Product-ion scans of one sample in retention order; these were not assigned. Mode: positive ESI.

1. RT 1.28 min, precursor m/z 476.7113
# ProductMz,Abundance
86.096,0.736
112.086,0.223
127.049,0.278
129.101,0.410
143.079,0.269
143.116,0.410
148.058,0.345
152.054,0.374
157.133,1.000
158.134,0.353
177.088,0.357
185.130,0.360
186.134,0.223
187.143,0.489
189.090,0.240
213.159,0.257
215.142,0.367
216.126,0.451
221.129,0.245
233.152,0.233
245.077,0.302
251.140,0.304
263.177,0.468
264.138,0.213
299.173,0.360
311.199,0.216
328.161,0.237
351.182,0.211
353.172,0.264
388.677,0.376
390.198,0.384
394.198,0.285
395.198,0.221
396.206,0.379
414.188,0.254
459.225,0.216

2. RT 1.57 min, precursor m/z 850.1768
# ProductMz,Abundance
86.096,0.065
229.155,1.000
230.159,0.137
231.169,0.246
622.027,0.056

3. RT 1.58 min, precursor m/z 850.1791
# ProductMz,Abundance
86.096,0.110
229.155,1.000
230.159,0.121
231.170,0.220
232.172,0.042
622.027,0.069

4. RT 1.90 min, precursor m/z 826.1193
# ProductMz,Abundance
188.070,0.405
189.074,0.057
205.096,0.130
622.029,1.000
623.032,0.105

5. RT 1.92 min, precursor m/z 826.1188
# ProductMz,Abundance
188.070,0.329
205.097,0.094
622.029,1.000
623.034,0.133

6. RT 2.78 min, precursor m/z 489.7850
# ProductMz,Abundance
86.096,0.346
87.056,0.049
115.087,0.043
116.072,0.045
120.079,0.059
128.104,0.040
167.117,0.074
173.128,0.325
195.113,0.070
198.126,0.043
201.123,0.099
213.125,0.110
226.119,0.433
227.121,0.087
229.155,1.000
230.158,0.109
235.137,0.043
243.109,0.075
243.138,0.048
323.142,0.044
326.208,0.685
327.210,0.190
328.215,0.068
340.161,0.659
341.165,0.155
425.248,0.085
426.253,0.064
437.214,0.057
453.246,0.244

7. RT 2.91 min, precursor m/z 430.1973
# ProductMz,Abundance
84.043,0.087
86.095,0.155
110.069,0.059
132.099,0.073
188.068,0.050
199.154,0.054
199.179,0.175
205.094,0.051
213.087,0.049
218.141,0.044
261.123,0.072
270.132,0.059
271.161,0.051
278.153,0.045
287.159,0.059
296.158,0.064
309.132,0.062
310.159,0.254
316.142,0.131
329.656,0.055
330.138,0.092
365.677,0.074
366.186,0.074
368.198,0.051
370.720,0.061
380.663,1.000
381.163,0.167
381.665,0.077
397.207,0.047
407.186,0.066
408.186,0.049
424.690,0.057
430.199,0.424

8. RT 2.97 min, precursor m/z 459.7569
# ProductMz,Abundance
86.096,0.258
129.100,0.503
132.106,0.198
143.156,0.201
171.148,1.000
172.149,0.248
197.091,0.154
198.130,0.383
199.142,0.201
226.111,0.185
226.140,0.205
227.083,0.154
227.174,0.329
233.153,0.252
240.118,0.181
251.046,0.158
258.158,0.164
262.176,0.171
263.104,0.221
271.073,0.211
296.202,0.195
303.155,0.164
311.214,0.185
325.190,0.218
330.151,0.164
338.134,0.154
341.210,0.218
343.184,0.154
357.661,0.154
360.693,0.255
361.188,0.329
371.671,0.161
385.725,0.201
417.148,0.161
451.175,0.158
455.265,0.376

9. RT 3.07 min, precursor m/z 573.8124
# ProductMz,Abundance
120.081,0.047
126.053,0.046
171.149,0.574
172.152,0.059
195.114,0.042
199.145,0.237
200.148,0.069
217.135,0.086
245.128,0.056
269.113,0.042
358.220,0.046
376.678,0.063
377.188,0.046
425.207,0.117
425.707,0.058
426.217,0.421
426.718,0.173
427.222,0.067
474.744,1.000
475.246,0.552
475.744,0.146

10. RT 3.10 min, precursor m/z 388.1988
# ProductMz,Abundance
86.098,0.257
120.081,0.589
171.149,1.000
177.102,0.255
197.127,0.349
227.112,0.152
283.064,0.203
284.097,0.149
297.140,0.280
298.135,0.170
311.140,0.262
320.144,0.432
341.189,0.234
342.179,0.226
345.665,0.187
346.670,0.145
353.669,0.162
359.182,0.158
359.672,0.224
361.662,0.541
362.163,0.375
368.670,0.317
369.175,0.259
376.164,0.218
384.667,0.245

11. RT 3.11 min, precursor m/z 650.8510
# ProductMz,Abundance
136.076,0.048
173.129,0.141
183.149,0.087
201.124,0.322
202.123,0.044
213.089,0.068
213.123,0.078
217.136,0.041
230.114,1.000
231.116,0.157
240.170,0.054
244.132,0.049
245.129,0.078
252.136,0.083
269.161,0.046
300.192,0.272
337.223,0.265
338.227,0.057
365.220,0.280
399.203,0.040
435.256,0.051
581.343,0.042
594.323,0.087
609.345,0.101
610.346,0.057

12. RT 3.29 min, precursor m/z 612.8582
# ProductMz,Abundance
86.095,0.225
118.089,0.094
132.101,0.064
171.149,0.334
187.072,0.098
197.129,0.154
199.110,0.196
199.145,0.515
200.149,0.080
217.130,0.123
227.103,0.147
229.159,0.100
244.128,0.083
245.113,0.337
280.179,0.092
292.164,0.096
300.190,0.093
326.165,0.138
342.180,0.284
343.189,0.176
344.182,1.000
427.277,0.102
428.147,0.075
454.226,0.087
455.224,0.115
455.269,0.192
456.254,0.083
472.289,0.141
473.309,0.081
487.277,0.115
499.258,0.132
512.329,0.081
566.311,0.070
583.324,0.509
584.333,0.173
585.325,0.095

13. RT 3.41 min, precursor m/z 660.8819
# ProductMz,Abundance
86.096,0.083
120.079,0.046
126.054,0.065
169.135,0.087
189.087,0.043
197.129,0.222
199.109,0.215
227.101,0.274
229.119,0.089
245.123,0.054
247.131,0.055
295.190,0.075
296.197,0.284
297.200,0.087
326.171,0.045
342.178,0.046
344.181,1.000
345.186,0.181
367.269,0.097
395.265,0.167
396.262,0.056
454.224,0.062
455.263,0.124
472.289,0.085
492.318,0.090
583.326,0.230
584.325,0.079
585.332,0.073

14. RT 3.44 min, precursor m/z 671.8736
# ProductMz,Abundance
84.048,0.119
120.083,0.131
136.075,0.147
169.133,0.276
175.077,0.124
197.129,1.000
199.143,0.180
217.084,0.117
244.129,0.124
296.196,0.601
297.198,0.220
302.172,0.199
335.184,0.133
339.176,0.124
341.182,0.292
344.152,0.147
362.148,0.122
367.269,0.180
379.175,0.115
383.211,0.115
389.156,0.145
391.226,0.182
395.267,0.196
414.017,0.117
420.211,0.126
432.234,0.115
475.752,0.236
482.933,0.115
498.263,0.185
517.060,0.119
555.525,0.147
563.800,0.129
600.338,0.129
601.325,0.119
635.748,0.124
642.803,0.126

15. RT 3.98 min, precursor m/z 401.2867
# ProductMz,Abundance
80.949,0.063
115.960,0.106
133.968,0.056
154.997,0.090
156.911,0.072
166.925,0.069
170.063,0.060
189.961,0.037
204.886,0.071
224.156,0.064
238.099,0.040
247.043,0.053
258.919,0.068
262.923,0.064
300.868,0.056
326.258,0.037
383.138,0.061
399.060,0.052
401.288,1.000

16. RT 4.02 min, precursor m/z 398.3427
# ProductMz,Abundance
115.959,0.100
116.960,0.059
117.955,0.082
130.084,0.100
133.974,0.151
147.955,0.096
161.968,0.123
191.180,0.065
199.983,0.100
201.051,0.063
213.151,0.074
214.924,0.119
217.985,0.076
218.871,0.043
241.095,0.096
247.932,0.072
250.935,0.070
251.104,0.041
253.037,0.053
254.923,0.074
262.927,0.065
264.144,0.078
279.227,0.057
280.145,0.068
285.959,0.076
295.978,0.084
300.180,0.061
304.954,0.127
306.845,0.102
306.898,0.068
313.109,0.065
351.096,0.086
353.964,0.053
354.196,0.045
361.893,0.047
398.343,1.000

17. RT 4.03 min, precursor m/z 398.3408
# ProductMz,Abundance
86.098,0.072
101.061,0.032
113.961,0.036
115.959,0.106
124.952,0.044
133.970,0.049
136.078,0.031
139.047,0.048
140.063,0.038
156.964,0.048
158.964,0.044
164.941,0.059
169.085,0.037
220.917,0.038
224.923,0.053
230.126,0.029
234.116,0.043
236.128,0.053
240.921,0.040
243.030,0.038
246.071,0.030
246.921,0.032
275.082,0.030
282.867,0.046
288.985,0.031
290.089,0.033
292.827,0.038
295.973,0.038
322.101,0.038
334.102,0.040
339.178,0.029
343.139,0.031
353.957,0.031
379.898,0.037
391.887,0.031
398.343,1.000

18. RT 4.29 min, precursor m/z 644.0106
# ProductMz,Abundance
86.058,0.084
90.977,0.100
101.071,0.096
110.070,0.086
111.074,0.108
117.077,0.084
128.952,0.105
137.079,0.091
166.065,0.108
175.084,0.086
197.088,0.108
199.181,0.089
213.123,0.098
225.106,0.124
253.061,0.103
257.150,0.081
293.166,0.110
360.944,0.112
370.205,0.112
378.224,0.110
380.143,0.120
383.773,0.098
418.713,0.117
451.132,0.096
456.908,0.086
471.245,0.120
478.287,0.093
484.156,0.084
485.743,0.110
501.244,0.100
505.162,0.091
579.942,0.096
602.018,0.100
624.329,0.105
642.384,0.117
644.015,1.000

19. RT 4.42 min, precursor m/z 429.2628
# ProductMz,Abundance
84.042,0.047
86.102,0.072
91.058,0.049
107.966,0.057
121.076,0.031
124.994,0.061
133.063,0.038
133.981,0.042
136.917,0.054
139.075,0.037
140.073,0.072
151.107,0.062
159.009,0.041
194.052,0.071
194.930,0.096
253.188,0.033
274.916,0.044
277.193,0.035
283.085,0.064
288.996,0.057
290.130,0.065
299.190,0.031
303.050,0.049
312.953,0.033
318.058,0.047
322.853,0.057
327.052,0.062
336.845,0.052
342.121,0.042
352.069,0.081
371.253,0.038
372.851,0.058
399.038,0.057
429.264,1.000

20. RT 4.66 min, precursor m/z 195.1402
# ProductMz,Abundance
91.053,0.071
98.058,0.118
107.049,0.659
108.048,0.058
124.108,0.055
127.936,0.055
135.045,1.000
136.115,0.113
148.102,0.087
157.038,0.053
162.077,0.074
177.124,0.067

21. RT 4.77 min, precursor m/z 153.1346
# ProductMz,Abundance
96.082,1.000
123.970,0.389
125.111,0.767
125.132,0.222
127.089,0.489

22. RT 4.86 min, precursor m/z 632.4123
# ProductMz,Abundance
337.256,0.051
355.264,1.000
356.267,0.243
373.274,0.202
431.276,0.116
447.244,0.130
465.251,0.242
466.258,0.073
483.267,0.049

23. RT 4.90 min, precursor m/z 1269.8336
# ProductMz,Abundance
453.263,0.133
861.545,1.000
862.549,0.501
863.554,0.133
864.557,0.044

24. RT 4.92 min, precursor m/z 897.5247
# ProductMz,Abundance
80.948,0.097
355.264,0.075
431.273,0.088
432.279,0.083
453.256,0.240
454.262,0.080
489.235,1.000
490.237,0.267
491.233,0.282
492.233,0.088
855.538,0.054

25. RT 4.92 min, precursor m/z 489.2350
# ProductMz,Abundance
80.947,0.311
83.058,0.083
91.052,0.076
119.088,0.112
121.101,0.090
175.145,0.077
190.925,0.074
211.150,0.072
324.131,0.079
337.243,0.090
356.268,0.146
357.186,0.090
393.208,0.074
395.237,0.096
411.219,0.146
411.343,0.094
429.217,0.164
430.238,0.092
431.238,0.116
431.274,0.573
432.282,0.184
433.236,0.433
434.248,0.127
447.240,1.000
448.235,0.092
449.281,0.105
453.263,0.471
453.407,0.077
454.269,0.173
456.257,0.096
456.756,0.146
465.251,0.676
466.274,0.193
471.258,0.088
483.268,0.105
489.233,0.092

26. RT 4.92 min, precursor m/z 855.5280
# ProductMz,Abundance
84.078,0.040
128.958,0.066
278.280,0.051
300.974,0.056
319.118,0.055
368.188,0.064
431.275,0.214
433.284,0.037
434.286,0.043
445.004,0.037
446.260,0.056
447.247,0.264
448.244,0.078
448.766,0.048
449.194,0.037
449.260,0.037
450.254,0.061
450.999,0.037
453.256,0.199
465.254,0.681
466.259,0.116
477.259,0.053
483.269,0.183
484.267,0.082
544.193,0.041
567.198,0.042
589.229,0.044
615.012,0.053
642.398,0.041
644.029,0.047
665.347,0.091
690.958,0.069
779.828,0.040
836.453,0.041
851.705,0.054
855.527,1.000

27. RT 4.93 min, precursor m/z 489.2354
# ProductMz,Abundance
80.947,0.512
157.104,0.086
168.140,0.091
179.037,0.091
180.120,0.091
185.135,0.144
199.146,0.206
207.141,0.089
213.163,0.115
216.908,0.098
239.179,0.110
277.150,0.105
295.205,0.100
356.257,0.089
357.148,0.091
392.013,0.117
411.221,0.335
411.497,0.144
429.235,0.407
431.277,1.000
432.283,0.313
434.236,0.146
447.241,0.955
447.534,0.093
448.243,0.084
449.240,0.093
451.236,0.103
453.257,0.899
453.341,0.084
454.250,0.182
455.255,0.184
456.248,0.220
456.747,0.112
465.247,0.574
466.254,0.127
483.265,0.421

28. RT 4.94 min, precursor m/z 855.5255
# ProductMz,Abundance
136.075,0.049
171.076,0.042
201.108,0.039
283.184,0.048
304.188,0.041
339.264,0.041
357.274,0.054
369.720,0.060
370.050,0.061
414.310,0.063
420.855,0.041
431.279,0.163
447.246,0.392
448.239,0.053
453.263,0.106
465.250,0.705
466.254,0.229
467.256,0.040
477.115,0.048
483.265,0.182
487.246,0.054
492.743,0.061
511.212,0.044
564.228,0.042
589.226,0.060
625.903,0.052
627.210,0.059
652.153,0.040
686.270,0.048
686.402,0.057
727.369,0.041
762.041,0.044
770.491,0.041
783.772,0.052
817.435,0.048
855.534,1.000

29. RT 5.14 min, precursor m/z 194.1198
# ProductMz,Abundance
86.954,0.077
107.049,0.792
130.997,0.052
135.044,1.000
136.050,0.140
150.087,0.085
162.026,0.074
170.918,0.052
171.031,0.051
177.099,0.068

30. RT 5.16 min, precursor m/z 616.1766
# ProductMz,Abundance
104.999,0.088
110.096,0.111
120.078,0.107
209.950,0.088
218.917,0.084
225.965,0.088
247.934,0.078
250.915,0.101
269.107,0.094
285.952,0.164
292.926,0.201
305.953,0.096
310.155,0.082
311.002,0.111
332.949,0.084
351.955,0.147
365.054,0.103
388.828,0.103
433.972,0.090
452.861,0.082
454.782,0.080
475.980,0.193
477.988,0.117
485.004,0.092
486.284,0.126
498.149,0.191
539.483,0.080
540.005,0.197
557.168,0.533
558.028,0.115
558.175,0.122
579.844,0.084
602.018,0.080
605.800,0.080
614.157,0.080
616.181,1.000

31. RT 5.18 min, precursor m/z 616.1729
# ProductMz,Abundance
103.008,0.082
128.963,0.107
175.949,0.084
207.001,0.077
211.063,0.084
220.931,0.080
224.980,0.120
249.965,0.105
264.935,0.084
267.942,0.084
278.916,0.105
289.956,0.091
290.782,0.077
298.891,0.095
316.852,0.100
331.953,0.080
335.178,0.077
342.207,0.080
344.884,0.105
356.831,0.109
375.180,0.077
384.846,0.077
393.971,0.275
407.678,0.086
439.277,0.100
476.001,0.068
477.996,0.252
506.156,0.102
507.038,0.130
540.008,0.293
541.026,0.091
557.176,0.205
558.018,0.361
558.177,0.132
576.909,0.068
616.173,1.000

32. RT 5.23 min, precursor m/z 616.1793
# ProductMz,Abundance
110.072,0.122
164.924,0.075
196.917,0.073
200.937,0.084
208.960,0.090
225.970,0.103
259.088,0.073
269.997,0.075
272.932,0.077
281.138,0.086
283.157,0.073
286.957,0.086
290.927,0.086
302.899,0.082
302.996,0.088
308.962,0.073
329.952,0.075
350.940,0.097
362.028,0.077
374.019,0.084
413.966,0.088
445.127,0.094
454.960,0.079
455.974,0.079
475.990,0.180
477.996,0.271
498.151,0.159
540.001,0.245
555.157,0.185
557.164,0.582
558.016,0.307
558.156,0.502
559.171,0.131
571.177,0.112
614.187,0.109
616.172,1.000

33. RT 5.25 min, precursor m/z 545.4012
# ProductMz,Abundance
90.976,0.052
116.916,0.035
164.920,0.056
178.906,0.055
190.970,0.044
204.919,0.030
212.075,0.057
264.800,0.065
268.964,0.066
272.883,0.040
296.818,0.034
320.848,0.026
322.902,0.026
323.923,0.030
327.196,0.060
340.146,0.051
352.651,0.040
374.020,0.044
382.841,0.027
383.190,0.043
392.859,0.036
418.916,0.029
427.017,0.035
433.125,0.048
449.303,0.026
454.241,0.026
458.893,0.033
465.257,0.066
480.939,0.064
481.174,0.035
511.203,0.046
525.199,0.029
531.184,0.035
545.403,1.000

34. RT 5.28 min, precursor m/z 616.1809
# ProductMz,Abundance
84.042,0.076
128.954,0.106
175.071,0.088
200.898,0.130
226.951,0.148
228.169,0.096
271.107,0.085
272.942,0.079
300.908,0.088
314.857,0.079
329.956,0.088
331.949,0.088
332.933,0.096
341.190,0.139
351.967,0.101
353.968,0.079
365.147,0.076
393.976,0.121
394.965,0.115
395.965,0.076
396.917,0.099
424.779,0.086
475.989,0.088
477.994,0.133
495.995,0.081
496.731,0.077
498.153,0.096
540.015,0.150
540.040,0.202
557.166,0.827
558.031,0.139
558.166,0.234
559.168,0.115
573.956,0.096
613.396,0.086
616.182,1.000

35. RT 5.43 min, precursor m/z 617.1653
# ProductMz,Abundance
125.991,0.056
186.962,0.058
245.941,0.079
287.950,0.071
289.940,0.043
290.927,0.068
291.942,0.083
292.921,0.065
311.945,0.070
329.958,0.054
331.956,0.103
351.958,0.117
353.958,0.097
370.838,0.044
373.971,0.042
393.977,0.156
395.963,0.046
411.974,0.046
413.974,0.154
414.958,0.110
415.976,0.092
455.984,0.179
475.994,0.324
477.990,0.550
540.006,1.000
541.002,0.044
557.162,0.297
558.018,0.269
615.178,0.040

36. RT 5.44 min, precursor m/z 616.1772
# ProductMz,Abundance
84.044,0.087
134.968,0.063
158.967,0.081
190.926,0.050
199.182,0.057
201.160,0.051
210.052,0.062
260.935,0.060
270.999,0.053
289.906,0.059
302.843,0.056
306.972,0.068
311.959,0.053
318.928,0.068
331.943,0.066
353.959,0.054
393.995,0.077
398.900,0.056
414.970,0.071
426.795,0.063
456.246,0.068
457.985,0.186
475.986,0.066
477.969,0.069
489.003,0.104
491.009,0.060
507.257,0.066
540.005,0.428
556.184,0.089
557.163,0.596
558.021,0.192
558.155,0.160
572.135,0.119
613.314,0.059
614.184,0.169
616.180,1.000

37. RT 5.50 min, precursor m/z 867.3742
# ProductMz,Abundance
159.090,0.041
307.090,0.050
437.188,0.120
453.166,1.000
454.166,0.304
455.177,0.111
476.851,0.044
510.200,0.040
558.883,0.055
630.859,0.045
658.872,0.064
661.810,0.040
865.467,0.055

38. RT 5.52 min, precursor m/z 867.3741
# ProductMz,Abundance
200.948,0.041
247.880,0.042
279.019,0.061
282.976,0.041
292.759,0.042
437.193,0.045
438.197,0.049
450.868,0.042
453.168,1.000
453.288,0.050
454.170,0.277
455.171,0.158
486.008,0.041
511.216,0.045
543.240,0.058
561.163,0.053
577.901,0.045
658.864,0.043
749.003,0.045
809.464,0.052
855.405,0.047

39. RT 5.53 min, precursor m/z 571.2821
# ProductMz,Abundance
128.957,0.068
200.958,0.083
202.914,0.064
232.914,0.056
236.038,0.133
250.028,0.064
259.064,0.066
279.017,0.084
288.922,0.060
317.907,0.071
369.967,0.043
372.913,0.105
374.887,0.056
406.912,0.062
415.143,0.083
431.051,0.081
437.194,1.000
437.250,0.066
437.983,0.041
438.197,0.312
439.221,0.083
447.078,0.069
450.069,0.086
465.047,0.056
473.064,0.069
489.962,0.066
531.139,0.064
536.934,0.058

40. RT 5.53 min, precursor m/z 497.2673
# ProductMz,Abundance
83.061,0.467
90.976,0.190
128.950,0.086
135.079,0.086
143.004,0.124
147.028,0.067
160.921,0.086
161.014,0.079
189.085,0.060
226.952,0.102
227.918,0.109
255.016,0.100
266.904,0.114
277.077,0.079
286.989,0.112
294.989,0.112
298.859,0.079
304.901,0.064
305.016,0.112
306.932,0.074
307.912,0.071
319.090,0.067
339.086,0.145
350.898,0.107
355.215,0.088
359.213,0.074
437.192,1.000
437.247,0.071
438.197,0.193
439.204,0.252
458.197,0.093
468.234,0.076
470.223,0.071
471.168,0.169
471.248,0.112
489.192,0.064

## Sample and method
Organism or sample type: Bacteroides vulgatus
Mass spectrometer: maXis
Study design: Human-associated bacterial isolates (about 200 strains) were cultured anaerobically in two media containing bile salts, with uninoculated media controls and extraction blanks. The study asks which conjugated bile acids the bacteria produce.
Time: 72 h anaerobic incubation
Method: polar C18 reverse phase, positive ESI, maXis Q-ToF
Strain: Bacteroides vulgatus CL09T03C04
Medium: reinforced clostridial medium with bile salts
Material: bacterial culture
Extract: methanol
Data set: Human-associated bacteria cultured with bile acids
